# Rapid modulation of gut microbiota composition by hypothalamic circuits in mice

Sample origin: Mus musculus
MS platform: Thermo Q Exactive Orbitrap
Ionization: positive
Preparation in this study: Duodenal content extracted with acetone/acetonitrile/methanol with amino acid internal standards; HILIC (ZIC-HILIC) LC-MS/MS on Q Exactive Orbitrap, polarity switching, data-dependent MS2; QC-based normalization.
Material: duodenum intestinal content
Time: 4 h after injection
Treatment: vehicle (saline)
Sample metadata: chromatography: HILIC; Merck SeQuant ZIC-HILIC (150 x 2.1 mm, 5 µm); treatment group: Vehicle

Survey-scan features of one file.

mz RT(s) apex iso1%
128.070 73 1.1e5 -
150.091 73 1.0e5 -
88.039 76 7.5e5 -
303.169 76 3.1e5 34
71.060 76 2.7e5 -
60.081 76 2.7e5 -
114.091 76 2.1e5 -
174.128 76 2.0e5 -
390.285 76 1.8e5 -
591.317 76 1.6e5 -
124.076 76 1.5e5 -
138.091 76 1.4e5 -
268.190 76 1.0e5 -
242.138 79 1.3e6 -
360.194 79 1.2e6 -
210.112 79 1.1e6 -
305.186 79 9.4e5 -
256.154 79 8.6e5 -
180.102 79 7.7e5 -
158.096 79 6.8e5 -
174.112 79 4.8e5 -
228.159 79 3.7e5 -
339.252 79 2.7e5 -
371.242 79 2.5e5 -
353.232 79 2.2e5 -
389.253 79 2.2e5 -
357.277 79 2.1e5 -
375.274 79 2.0e5 -
357.263 79 1.8e5 -
126.091 79 1.4e5 -
404.264 79 1.4e5 -
293.149 79 1.4e5 -
266.138 79 1.3e5 -
335.221 79 9.7e4 -
144.081 79 9.6e4 -
154.086 79 9.6e4 -
111.092 79 6.2e4 -
358.233 82 7.9e5 -
188.074 82 6.9e5 -
230.138 82 5.5e5 -
305.178 82 3.1e5 -
129.102 82 1.8e5 -
88.112 82 8.0e4 -
502.498 82 7.9e4 -
91.058 82 3.7e4 -
130.159 86 1.7e6 -
151.096 86 1.0e6 -
168.123 86 8.0e5 -
102.091 86 6.4e5 -
258.170 86 6.3e5 -
346.179 86 4.2e5 -
64.016 86 3.6e5 -
105.042 86 3.5e5 -
214.107 86 3.3e5 -
186.112 86 2.1e5 -
79.990 86 2.1e5 -
170.117 86 1.2e5 -
82.053 86 9.8e4 -
167.089 86 9.3e4 -
377.289 86 8.1e4 -
252.159 86 7.5e4 -
134.081 86 6.2e4 -
142.123 86 5.5e4 -
356.254 89 1.3e6 -
239.148 89 1.2e6 -
482.347 89 1.2e6 -
332.163 89 1.0e6 -
60.045 89 9.9e5 -
424.305 89 7.5e5 28
376.189 89 6.9e5 -
273.180 89 6.1e5 -
300.201 89 5.4e5 -
231.134 89 5.1e5 -
212.128 89 4.4e5 -
455.322 89 3.4e5 -
392.217 89 3.3e5 -
146.081 89 3.2e5 -
389.268 89 2.4e5 -
144.065 89 1.7e5 -
83.041 89 1.6e5 -
321.172 89 1.3e5 -
118.065 89 1.1e5 -
142.086 89 1.0e5 -
228.123 89 8.4e4 -
164.037 89 7.9e4 -
237.148 89 7.4e4 -
133.101 89 6.3e4 -
164.082 92 1.3e6 -
119.061 92 1.3e6 -
79.041 92 1.1e6 -
344.261 92 1.1e6 -
328.222 92 9.3e5 -
132.065 92 8.7e5 -
372.249 92 8.2e5 -
80.049 92 6.3e5 -
344.228 92 5.7e5 -
832.591 92 3.3e5 -
204.123 92 3.1e5 -
115.050 92 3.1e5 -
461.242 92 9.1e4 -
92.037 92 4.9e4 -
314.207 95 1.2e6 -
217.118 95 7.3e5 -
195.069 95 6.4e5 -
401.238 95 4.7e5 -
443.286 95 4.2e5 -
441.307 95 3.4e5 -
376.222 95 3.3e5 -
325.212 95 2.3e5 -
169.097 95 2.2e5 -
439.291 95 1.3e5 -
374.199 95 8.7e4 -
318.173 95 6.1e4 -
296.114 95 5.2e4 -
246.152 99 9.4e5 13
377.228 99 8.2e5 -
406.233 99 7.2e5 -
344.217 99 5.2e5 -
388.254 99 4.1e5 -
152.107 99 3.7e5 -
569.365 99 2.8e5 -
229.155 99 2.4e5 -
128.107 99 1.6e5 -
802.675 99 1.1e5 -
193.159 102 1.3e6 -
357.111 102 1.3e6 -
427.291 102 1.2e6 19
256.102 102 9.1e5 -
164.093 102 3.8e5 -
135.117 102 3.3e5 -
223.169 102 2.8e5 -
373.221 102 2.7e5 -
198.112 102 2.4e5 -
227.175 102 2.2e5 -
387.223 102 1.1e5 -
232.137 102 9.9e4 -
83.068 102 4.7e4 -
716.566 105 1.6e6 -
472.276 105 1.2e6 -
363.212 105 7.3e5 -
484.363 105 5.5e5 32
479.250 105 5.0e5 -
417.216 105 2.6e5 -
542.355 105 1.8e5 -
348.158 105 1.8e5 -
390.169 105 1.2e5 -
178.090 109 8.5e5 -
376.153 109 6.5e5 -
432.280 109 2.2e5 -
114.091 109 1.8e5 -
328.186 109 1.8e5 -
154.050 112 1.3e6 -
390.235 112 5.7e5 -
247.129 112 5.7e5 -
114.055 112 5.5e5 -
432.222 112 5.4e5 -
184.097 112 4.4e5 -
245.149 112 4.0e5 -
227.139 112 4.0e5 -
185.092 112 2.6e5 -
516.299 112 2.6e5 27
477.237 112 2.5e5 -
473.296 112 2.4e5 -
127.087 112 2.2e5 -
472.221 112 2.2e5 -
446.238 112 2.2e5 -
330.173 112 2.2e5 -
123.117 112 2.1e5 -
512.343 112 1.7e5 -
482.329 112 1.6e5 -
214.107 112 1.5e5 -
416.210 112 1.5e5 -
287.160 112 9.8e4 -
106.053 112 7.3e4 -
419.195 112 7.1e4 -
173.092 112 5.6e4 -
533.325 115 1.5e6 29
385.244 115 1.4e6 18
330.202 115 1.2e6 14
291.155 115 7.9e5 -
208.064 115 6.5e5 -
234.185 115 5.8e5 -
436.254 115 5.6e5 -
480.314 115 4.6e5 -
411.212 115 4.4e5 -
444.222 115 4.4e5 21
316.186 115 3.9e5 -
176.038 115 3.5e5 -
224.076 115 3.5e5 -
88.076 115 3.5e5 -
154.062 115 3.3e5 -
360.212 115 3.1e5 -
415.255 115 2.9e5 25
239.164 115 2.6e5 -
290.142 115 2.6e5 -
194.097 115 2.5e5 -
221.153 115 2.4e5 -
413.239 115 2.4e5 -
130.061 115 2.2e5 -
206.066 115 2.1e5 -
431.232 115 2.1e5 -
277.122 115 2.1e5 -
496.309 115 2.1e5 -
208.046 115 2.1e5 -
230.102 115 2.0e5 -
401.239 115 2.0e5 -
459.281 115 1.9e5 -
272.131 115 1.8e5 -
433.211 115 1.7e5 -
62.060 115 1.7e5 -
233.154 115 1.6e5 -
241.118 115 1.6e5 -
480.278 115 1.4e5 -
141.113 115 1.3e5 -
209.092 115 1.2e5 -
209.190 115 1.1e5 -
235.169 115 9.9e4 -
229.118 115 9.9e4 -
186.076 115 9.5e4 -
372.212 115 9.3e4 -
457.265 115 8.7e4 -
155.118 115 8.4e4 -
182.081 115 7.4e4 -
188.092 115 7.2e4 -
279.133 115 6.7e4 -
231.170 115 6.6e4 -
356.217 115 5.6e4 -
156.102 118 1.3e6 18
195.174 118 1.1e6 -
177.164 118 1.0e6 15
286.176 118 8.5e5 -
173.128 118 6.0e5 -
83.058 118 5.0e5 -
176.074 118 4.9e5 -
204.087 118 3.5e5 -
528.339 118 2.9e5 -
222.097 118 2.7e5 -
259.165 118 2.6e5 -
85.065 118 2.4e5 -
501.335 118 2.2e5 -
476.306 118 2.0e5 -
470.297 118 1.7e5 -
215.139 118 1.5e5 -
486.289 118 1.3e5 -
255.134 118 1.3e5 -
121.101 118 1.0e5 -
166.123 118 1.0e5 -
420.222 118 9.4e4 -
137.132 118 8.7e4 -
131.118 118 7.0e4 -
95.057 118 5.7e4 -
128.082 118 5.6e4 -
417.234 122 1.1e6 -
429.270 122 9.0e5 22
121.051 122 8.8e5 -
844.687 122 7.8e5 49
425.239 122 5.2e5 18
344.218 122 5.1e5 -
172.097 122 3.4e5 -
123.085 122 3.2e5 -
480.331 122 2.3e5 -
213.123 122 2.2e5 -
385.222 122 2.0e5 -
188.074 122 1.8e5 -
399.223 122 1.6e5 -
197.092 122 1.0e5 -
526.268 122 9.9e4 -
168.102 122 9.0e4 -
502.286 122 7.8e4 -
462.233 122 5.4e4 -
491.251 122 4.9e4 -
460.219 122 4.2e4 -
185.128 125 4.5e5 -
190.107 125 4.3e5 -
332.164 125 3.7e5 -
497.358 125 3.7e5 -
159.113 125 3.0e5 -
118.050 125 2.6e5 -
334.142 125 1.7e5 -
818.670 125 1.2e5 64
816.654 125 1.0e5 -
224.128 125 9.7e4 -
510.328 125 7.5e4 -
444.245 128 1.3e6 23
669.414 128 1.1e6 40
183.113 128 9.4e5 -
551.285 128 6.3e5 -
461.272 128 5.1e5 -
164.074 128 5.0e5 -
141.004 128 2.9e5 -
595.379 128 1.5e5 29
144.065 128 1.4e5 -
406.244 128 1.2e5 -
884.543 131 6.2e5 54
291.101 131 5.5e5 -
278.211 131 5.5e5 -
139.112 131 3.5e5 -
169.097 131 3.0e5 -
650.389 131 2.2e5 -
402.169 131 2.1e5 -
364.186 131 2.0e5 -
762.607 131 1.7e5 -
790.639 131 1.3e5 -
199.108 131 1.1e5 -
125.096 131 9.4e4 -
544.315 131 8.9e4 -
158.081 131 7.9e4 -
832.686 131 5.0e4 -
734.577 135 1.4e6 44
474.238 135 1.0e6 -
246.097 135 6.2e5 -
264.107 135 5.1e5 -
597.306 135 3.4e5 28
276.144 135 2.8e5 -
138.055 135 2.8e5 -
389.185 135 2.6e5 -
526.323 135 2.5e5 -
447.260 135 2.2e5 -
442.207 135 2.0e5 -
168.065 135 1.6e5 -
860.542 135 1.1e5 -
148.097 135 8.7e4 -
226.118 135 7.7e4 -
466.316 135 7.4e4 -
344.181 135 6.4e4 -
257.149 135 4.8e4 -
168.123 135 4.7e4 -
548.306 135 4.6e4 -
177.077 135 4.5e4 -
167.081 135 4.4e4 -
95.063 135 4.3e4 -
478.263 135 4.3e4 -
413.275 138 1.5e6 22
332.181 138 4.4e5 13
361.196 138 3.8e5 -
250.093 138 3.0e5 -
330.202 138 2.6e5 -
329.152 138 2.3e5 -
127.112 138 2.3e5 -
141.102 138 2.1e5 -
443.232 138 1.5e5 -
200.092 138 1.5e5 -
534.346 138 9.9e4 -
562.289 138 9.6e4 -
211.108 138 4.5e4 -
110.060 138 4.3e4 -
86.024 138 4.1e4 -
178.123 138 3.7e4 -
435.190 141 6.2e5 -
427.255 141 6.1e5 23
340.230 141 5.5e5 -
217.118 141 4.7e5 -
261.144 141 1.2e5 -
444.222 141 1.1e5 -
282.119 141 9.6e4 -
385.272 141 8.7e4 -
175.148 141 8.5e4 -
351.191 141 8.2e4 -
497.315 141 8.1e4 -
477.237 141 7.2e4 -
836.543 145 1.2e6 52
258.144 145 1.1e6 -
357.213 145 8.5e5 16
272.160 145 4.7e5 -
484.276 145 3.6e5 -
445.265 145 3.0e5 22
448.253 145 2.4e5 -
392.191 145 2.3e5 -
450.269 145 2.3e5 -
442.265 145 2.1e5 -
83.040 145 2.0e5 -
366.175 145 1.5e5 -
812.542 145 1.5e5 -
264.144 145 1.4e5 -
146.027 145 1.3e5 -
337.273 145 1.2e5 -
237.185 145 1.2e5 -
234.079 145 9.4e4 -
429.234 145 8.1e4 -
514.322 145 8.0e4 -
176.092 145 7.7e4 -
814.557 145 5.2e4 -
446.238 145 5.1e4 -
242.138 145 4.4e4 -
103.095 145 4.0e4 -
239.164 145 4.0e4 -
181.133 145 3.4e4 -
399.260 148 1.3e6 17
359.192 148 1.3e6 15
180.088 148 1.2e6 -
100.076 148 1.2e6 -
74.096 148 8.2e5 -
161.092 148 5.0e5 -
376.219 148 4.2e5 -
486.292 148 3.1e5 -
480.277 148 2.4e5 30
447.243 148 8.8e4 -
559.377 148 6.3e4 -
95.063 148 5.2e4 -
433.210 148 5.0e4 -
